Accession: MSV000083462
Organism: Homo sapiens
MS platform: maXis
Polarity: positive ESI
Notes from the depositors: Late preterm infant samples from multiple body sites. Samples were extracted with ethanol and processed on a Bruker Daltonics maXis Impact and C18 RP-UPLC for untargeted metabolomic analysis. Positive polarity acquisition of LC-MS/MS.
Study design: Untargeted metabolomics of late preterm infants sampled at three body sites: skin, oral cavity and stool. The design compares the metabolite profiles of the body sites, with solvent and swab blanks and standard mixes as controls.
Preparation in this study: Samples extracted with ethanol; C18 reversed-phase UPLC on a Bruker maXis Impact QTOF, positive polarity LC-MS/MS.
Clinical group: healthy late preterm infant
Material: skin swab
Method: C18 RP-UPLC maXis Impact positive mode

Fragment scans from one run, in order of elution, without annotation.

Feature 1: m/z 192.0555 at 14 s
185.029 40.1;
175.039 21.3;
173.029 98.9;
167.018 16.8;
161.029 91.1;
157.036 17.2;
155.020 55.4;
149.030 51.1;
145.035 34.0;
143.019 65.9;
137.029 51.4;
132.020 22.0;
131.019 94.7;
120.020 16.1;
119.020 100.0;
113.009 33.1;
101.009 48.0;
97.029 22.1

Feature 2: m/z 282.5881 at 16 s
221.052 39.0;
203.039 50.6;
192.054 49.1;
191.039 18.7;
185.029 62.5;
183.050 28.7;
175.032 17.8;
174.035 22.0;
173.030 100.0;
161.030 61.8;
155.019 55.3;
153.039 19.6;
147.039 27.4;
144.033 22.2;
143.018 36.1;
138.036 24.2;
131.020 16.6;
127.038 21.5

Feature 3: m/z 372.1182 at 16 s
221.051 11.5;
203.040 13.6;
193.055 17.0;
192.055 100.0;
191.041 9.5;
185.030 12.1;
184.050 9.6;
183.050 52.0;
174.044 17.5;
173.030 20.9;
162.044 14.6;
161.028 10.8;
156.044 12.1;
155.020 9.1;
153.039 11.9;
147.039 22.8;
138.034 10.5;
127.038 13.0

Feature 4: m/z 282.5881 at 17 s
221.050 24.0;
203.041 30.5;
192.056 37.4;
185.030 58.5;
183.052 34.4;
174.034 19.6;
173.029 100.0;
167.021 18.1;
161.031 46.8;
155.019 50.8;
153.040 15.1;
147.040 19.7;
143.020 34.6;
138.035 18.4;
131.021 17.1;
127.039 16.5;
97.030 19.9;
85.028 15.7

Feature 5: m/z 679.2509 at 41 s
367.150 2.3;
366.140 20.9;
365.137 100.0;
365.080 3.4;
338.109 11.5;
337.105 48.4

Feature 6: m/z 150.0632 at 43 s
106.040 3.9;
105.035 100.0;
95.050 31.5;
77.040 15.7

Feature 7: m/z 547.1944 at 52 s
339.107 2.6;
338.106 19.4;
337.106 100.0;
233.078 10.2

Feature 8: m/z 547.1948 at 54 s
365.146 2.4;
339.114 4.2;
338.110 21.6;
337.106 100.0;
234.083 2.6;
233.078 13.9

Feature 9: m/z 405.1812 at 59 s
359.181 4.9;
264.086 7.3;
263.081 46.9;
246.068 5.2;
245.071 79.2;
236.087 6.1;
235.085 42.7;
227.062 6.4;
218.082 10.7;
217.075 100.0;
200.069 6.1;
199.065 40.0;
149.062 12.3

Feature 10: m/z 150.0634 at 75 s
150.062 4.2;
106.039 8.4;
105.035 100.0;
99.005 3.6;
95.050 26.0;
77.039 12.9

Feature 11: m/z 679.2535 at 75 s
367.147 5.6;
366.141 18.9;
365.138 100.0;
338.113 11.2;
337.106 54.6

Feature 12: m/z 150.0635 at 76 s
150.065 4.1;
106.039 7.1;
105.035 100.0;
95.051 29.1;
77.040 15.1

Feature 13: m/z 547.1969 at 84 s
407.063 2.2;
339.109 3.4;
338.109 23.8;
337.106 100.0;
234.082 2.2;
233.079 17.3

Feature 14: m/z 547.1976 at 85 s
407.063 2.3;
365.144 2.7;
339.106 2.8;
338.111 13.8;
337.106 100.0;
233.079 11.7

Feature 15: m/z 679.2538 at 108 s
367.144 5.2;
366.142 24.9;
365.138 100.0;
338.108 12.0;
337.107 60.4

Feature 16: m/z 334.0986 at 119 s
215.023 2.5;
151.069 3.2;
150.065 9.7;
149.061 100.0;
105.034 29.2

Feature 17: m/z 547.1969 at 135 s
339.108 2.1;
338.110 18.9;
337.108 100.0;
233.081 16.2

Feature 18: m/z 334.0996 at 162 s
215.026 2.8;
150.064 8.6;
149.062 100.0;
106.036 3.0;
105.036 26.9

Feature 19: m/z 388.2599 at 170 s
371.230 19.0;
283.177 7.1;
239.156 5.3;
215.024 6.2;
195.121 4.6;
177.114 18.3;
134.091 6.9;
133.087 100.0;
107.070 5.6;
105.036 5.3;
90.065 12.0;
89.062 83.0;
87.047 8.6

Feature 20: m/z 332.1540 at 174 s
150.065 11.7;
149.061 100.0;
123.116 2.0;
116.108 6.4;
105.036 19.4;
84.082 2.0

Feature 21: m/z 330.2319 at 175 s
150.064 5.8;
149.062 100.0;
123.116 2.7;
116.109 11.3;
105.036 20.6

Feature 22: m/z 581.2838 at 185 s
365.142 8.1;
338.115 24.5;
337.110 100.0;
325.163 2.5;
269.170 3.1;
268.166 14.5;
267.162 93.4;
267.095 3.7;
266.148 7.0;
265.146 40.8;
207.103 7.0;
149.061 3.3

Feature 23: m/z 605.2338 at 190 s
605.231 100.0;
445.191 10.6;
407.061 6.9;
366.146 5.7;
365.142 44.8;
338.119 6.1;
337.113 17.7;
293.143 9.9;
292.133 5.0;
291.125 20.8;
267.160 3.8;
265.150 4.6;
261.112 6.4;
249.116 9.7

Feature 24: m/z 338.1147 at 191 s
338.117 100.0;
234.091 21.9;
232.075 24.1;
197.014 22.4;
105.038 26.3

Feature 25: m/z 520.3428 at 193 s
520.337 5.0;
504.318 4.4;
503.315 20.6;
459.284 4.3;
337.111 7.2;
295.157 3.7;
281.140 5.1;
267.165 5.4;
221.144 9.5;
219.110 3.9;
177.115 40.2;
175.100 5.4;
134.090 5.1;
133.088 100.0;
131.074 5.6;
90.067 3.4;
89.062 60.3;
87.047 7.6

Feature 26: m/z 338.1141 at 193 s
338.115 100.0;
259.018 30.7;
197.017 34.4;
105.038 14.9

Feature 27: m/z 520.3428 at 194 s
504.325 5.7;
503.316 19.6;
337.110 15.0;
293.139 4.1;
291.130 4.1;
265.169 4.2;
265.139 4.5;
221.143 7.3;
219.106 3.8;
177.117 37.6;
134.093 6.6;
133.089 100.0;
103.042 3.7;
89.062 58.3;
87.047 5.8

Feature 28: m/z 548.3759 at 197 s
546.208 5.0;
545.210 9.9;
365.142 2.1;
339.115 4.2;
338.113 17.1;
337.112 100.0;
307.154 3.0;
267.164 2.3;
249.115 5.4;
234.080 2.1;
233.083 13.0;
181.054 4.0;
133.087 3.1;
89.062 3.0

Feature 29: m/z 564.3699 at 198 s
564.369 5.3;
548.344 7.7;
547.345 22.0;
503.317 4.0;
365.148 7.4;
338.115 11.1;
337.110 40.3;
307.154 3.9;
251.131 4.2;
249.108 3.9;
221.142 8.1;
177.116 40.9;
175.102 5.9;
134.092 8.1;
133.089 100.0;
131.075 4.6;
90.065 4.8;
89.062 47.0

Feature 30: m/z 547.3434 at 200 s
545.217 6.7;
338.115 23.0;
337.112 100.0;
319.115 4.6;
307.157 6.5;
306.136 3.1;
305.141 5.5;
301.139 3.5;
283.025 2.5;
268.163 3.8;
267.162 14.0;
233.083 15.1;
181.053 4.5;
177.115 6.2;
151.042 3.5;
133.088 28.0;
131.074 3.9;
89.062 15.7

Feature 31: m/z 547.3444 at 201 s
545.242 3.3;
339.112 4.4;
338.116 22.7;
337.111 100.0;
319.106 3.5;
307.157 13.4;
305.140 4.7;
301.125 2.7;
267.163 10.6;
249.114 3.6;
233.083 18.3;
181.053 3.3;
177.116 3.5;
133.089 12.3;
89.063 9.8

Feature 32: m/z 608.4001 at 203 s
608.398 7.0;
592.373 4.4;
591.371 15.1;
366.147 2.4;
365.145 18.6;
337.113 2.9;
293.142 2.1;
269.165 2.6;
268.165 14.4;
267.162 100.0;
265.170 2.8;
221.143 5.5;
177.116 18.6;
175.101 3.6;
134.090 4.1;
133.089 55.4;
89.063 27.8

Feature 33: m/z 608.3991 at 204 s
592.375 2.5;
591.372 8.9;
366.142 3.5;
365.143 18.8;
337.109 3.4;
309.200 2.5;
299.133 2.5;
293.141 5.1;
291.123 2.7;
268.164 13.5;
267.162 100.0;
265.171 2.2;
177.117 17.9;
134.091 2.8;
133.089 41.4;
131.072 3.3;
89.062 14.6;
87.048 2.2

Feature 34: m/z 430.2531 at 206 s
430.253 14.8;
301.138 4.4;
283.126 2.1;
242.144 8.1;
218.136 2.4;
217.132 11.5;
216.128 100.0;
215.029 2.1;
176.095 4.7;
159.070 31.4;
124.123 3.0;
123.119 19.4;
115.041 9.5;
102.095 5.8;
99.047 6.0;
81.071 2.4

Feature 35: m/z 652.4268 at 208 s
652.419 2.9;
635.400 6.5;
339.118 2.8;
338.114 17.3;
337.112 100.0;
177.116 7.1;
133.089 17.8;
89.062 7.6

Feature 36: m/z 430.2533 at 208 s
430.253 12.6;
285.067 4.3;
247.086 7.3;
242.142 6.2;
217.130 10.7;
216.127 100.0;
176.095 6.7;
159.068 24.8;
123.119 13.0;
115.042 16.8;
102.095 6.7;
100.051 4.1

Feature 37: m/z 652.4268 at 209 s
635.400 2.3;
339.121 3.1;
338.115 17.6;
337.112 100.0;
177.115 3.3;
133.088 7.4;
89.063 2.3

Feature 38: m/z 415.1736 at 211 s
415.169 5.3;
281.097 8.3;
264.089 8.0;
263.086 100.0;
246.080 7.6;
245.075 84.5;
228.068 2.1;
227.065 25.7;
217.092 4.6;
209.054 6.0;
205.089 5.0;
189.047 3.0;
173.065 5.9;
167.073 2.4

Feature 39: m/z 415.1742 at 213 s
415.173 6.2;
281.098 6.2;
265.084 3.3;
264.090 11.8;
263.087 100.0;
246.078 11.1;
245.076 96.2;
228.067 4.8;
227.064 30.6;
217.091 4.1;
209.055 6.6;
207.059 3.1;
205.092 5.3;
190.065 4.8;
189.046 5.0;
173.060 5.6;
171.037 4.3;
167.076 5.2

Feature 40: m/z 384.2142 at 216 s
384.215 100.0;
382.205 11.7;
381.699 22.0;
381.208 18.5;
251.092 9.1;
245.072 9.3;
177.120 13.7;
163.038 10.0;
149.063 7.2;
133.086 11.1;
107.054 6.9;
89.062 15.2

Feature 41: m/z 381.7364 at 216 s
379.217 24.9;
379.183 20.8;
359.191 21.5;
337.177 15.2;
277.102 18.5;
251.082 27.2;
249.148 37.7;
248.146 100.0;
239.097 15.8;
233.074 18.5;
196.093 21.1;
177.116 23.2;
161.064 14.5;
133.094 35.8;
105.036 15.6;
89.063 44.2

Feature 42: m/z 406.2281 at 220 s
406.228 100.0;
404.222 9.4;
403.719 25.2;
403.221 16.0;
381.703 5.5;
381.206 7.3;
277.106 7.8;
233.079 10.1;
177.117 10.7;
149.066 8.4;
144.077 13.2;
133.090 18.6;
89.064 9.2

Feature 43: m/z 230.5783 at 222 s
216.032 8.6;
215.029 99.1;
198.022 5.7;
197.018 68.4;
181.043 4.9;
180.010 3.1;
179.007 35.3;
163.032 6.2;
160.996 13.8;
150.066 7.0;
149.064 55.5;
119.006 3.1;
117.003 3.6;
106.041 10.2;
105.037 100.0;
95.052 9.8;
77.042 7.2;
56.971 2.9

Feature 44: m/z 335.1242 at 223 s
286.077 5.3;
285.073 45.1;
267.062 28.4;
249.050 5.6;
231.078 4.2;
230.077 100.0;
225.071 8.4;
215.029 54.4;
207.060 11.6;
197.018 33.2;
181.044 12.8;
179.007 16.1;
163.032 17.2;
160.995 6.2;
149.064 17.1;
145.021 6.9;
106.041 5.4;
105.037 64.1

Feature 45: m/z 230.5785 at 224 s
216.033 8.7;
215.029 93.5;
198.021 5.7;
197.018 61.7;
181.044 3.8;
180.010 3.8;
179.007 32.1;
163.033 5.8;
160.996 14.5;
150.068 8.1;
149.064 54.0;
145.022 3.6;
119.005 3.4;
117.005 3.3;
106.040 11.7;
105.038 100.0;
95.053 13.1;
77.042 6.1

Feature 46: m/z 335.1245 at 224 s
286.076 6.0;
285.073 47.3;
267.062 30.4;
249.051 5.2;
233.040 4.9;
230.077 100.0;
225.071 8.7;
215.029 54.6;
207.060 10.7;
197.018 38.0;
181.043 13.6;
179.007 16.9;
163.033 20.2;
160.996 8.4;
149.064 18.7;
145.022 7.1;
106.041 5.2;
105.037 72.0

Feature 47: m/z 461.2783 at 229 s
285.072 8.9;
253.152 5.0;
252.173 16.9;
251.169 100.0;
249.152 12.7;
249.113 4.4;
234.089 4.9;
233.083 45.8;
215.028 8.2;
197.018 5.2;
177.117 15.4;
166.096 4.9;
155.102 4.1;
149.064 6.4;
133.090 35.4;
105.037 3.7;
102.072 4.5;
89.063 24.9

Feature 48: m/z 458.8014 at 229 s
457.244 8.2;
285.070 7.5;
267.063 7.8;
252.171 5.4;
251.168 100.0;
249.153 21.3;
247.082 5.5;
234.088 6.8;
233.084 65.5;
197.021 5.6;
177.119 12.4;
155.103 5.2;
149.064 6.5;
144.080 6.1;
133.086 19.6;
124.082 6.7;
102.073 6.6;
89.062 18.6

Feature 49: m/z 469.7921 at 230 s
467.260 28.6;
447.748 22.7;
447.242 27.9;
263.134 29.6;
262.123 30.8;
261.116 76.9;
251.093 20.9;
233.082 89.4;
207.059 20.2;
197.017 21.6;
188.109 23.6;
177.118 95.7;
166.094 24.9;
163.031 19.8;
144.081 52.1;
133.090 93.4;
105.039 18.9;
89.064 100.0

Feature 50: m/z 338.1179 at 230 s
338.118 56.2;
336.196 49.8;
285.077 37.6;
267.064 17.7;
230.070 20.9;
221.084 22.3;
215.030 100.0;
197.017 67.2;
181.042 22.3;
179.009 37.6;
160.997 17.7;
149.063 34.0;
105.035 39.0

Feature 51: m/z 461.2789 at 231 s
267.047 3.5;
252.175 11.0;
251.168 48.1;
250.163 4.4;
249.154 35.1;
249.088 3.6;
234.087 19.2;
233.085 100.0;
215.028 4.8;
197.019 4.5;
177.120 9.1;
166.093 4.2;
133.090 19.1;
105.038 7.3;
89.063 12.8

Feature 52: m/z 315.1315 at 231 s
313.086 2.6;
156.081 9.5;
150.067 10.3;
149.064 100.0;
108.047 3.8;
106.041 2.2;
105.037 29.8

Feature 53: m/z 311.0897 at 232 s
311.090 18.7;
245.109 10.2;
230.088 4.2;
218.028 7.3;
173.064 7.6;
157.084 7.7;
156.081 100.0;
156.016 38.6;
155.073 8.2;
154.066 10.3;
149.064 8.6;
141.058 4.5;
127.054 2.9;
125.062 2.6;
110.063 3.3;
108.048 33.9;
105.035 3.8;
92.053 17.3

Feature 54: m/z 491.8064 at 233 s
469.263 28.1;
334.107 24.5;
303.036 25.1;
301.107 24.9;
285.072 41.0;
283.167 18.7;
267.061 43.2;
251.087 17.9;
233.085 33.2;
215.029 45.1;
177.116 65.0;
166.095 19.5;
149.068 19.9;
144.080 51.5;
133.088 100.0;
105.037 17.8;
102.071 17.8;
89.063 78.7

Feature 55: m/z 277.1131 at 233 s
277.114 100.0;
237.097 4.9;
215.030 4.4;
211.082 10.1;
197.016 4.7

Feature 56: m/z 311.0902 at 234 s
311.089 19.1;
245.110 15.8;
236.041 3.6;
230.083 4.1;
218.028 7.4;
173.063 7.5;
157.082 6.3;
156.082 100.0;
156.016 34.1;
155.074 9.8;
154.066 10.7;
149.064 20.8;
141.058 4.5;
127.054 3.7;
125.062 4.6;
108.048 37.5;
105.037 11.1;
92.053 16.1

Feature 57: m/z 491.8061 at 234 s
303.042 11.7;
285.071 24.0;
283.033 13.2;
281.144 12.5;
267.063 13.3;
261.112 9.6;
249.156 12.7;
233.081 16.0;
215.032 15.8;
197.018 13.7;
177.117 22.0;
146.097 17.1;
133.089 100.0;
124.083 27.5;
111.079 12.4;
102.072 20.8;
89.063 51.8;
87.047 17.3

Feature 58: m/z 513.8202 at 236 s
491.273 10.3;
481.283 11.6;
305.143 46.2;
302.149 12.1;
285.072 12.6;
277.113 13.9;
267.064 12.1;
233.078 17.2;
188.109 11.9;
177.118 37.8;
166.095 10.5;
149.068 14.3;
144.077 25.8;
133.090 100.0;
124.087 32.1;
102.073 47.2;
89.064 66.3;
80.058 16.3

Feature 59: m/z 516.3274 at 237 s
514.295 20.2;
513.795 28.5;
513.291 34.6;
337.115 9.7;
305.140 36.8;
277.113 12.5;
233.086 18.7;
177.118 27.7;
166.097 8.9;
144.081 17.6;
133.090 100.0;
124.086 17.7;
107.073 8.5;
102.072 33.0;
89.064 46.7;
87.046 13.4;
80.058 13.8;
73.031 14.3

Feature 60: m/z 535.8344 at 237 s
337.118 33.8;
325.137 23.9;
323.157 7.0;
309.199 8.3;
277.109 11.0;
267.068 9.2;
240.122 7.0;
233.082 9.3;
221.146 12.6;
215.036 7.4;
188.108 15.9;
177.116 48.5;
166.096 21.0;
144.080 33.0;
133.090 100.0;
102.072 13.3;
89.064 55.7;
87.049 7.6
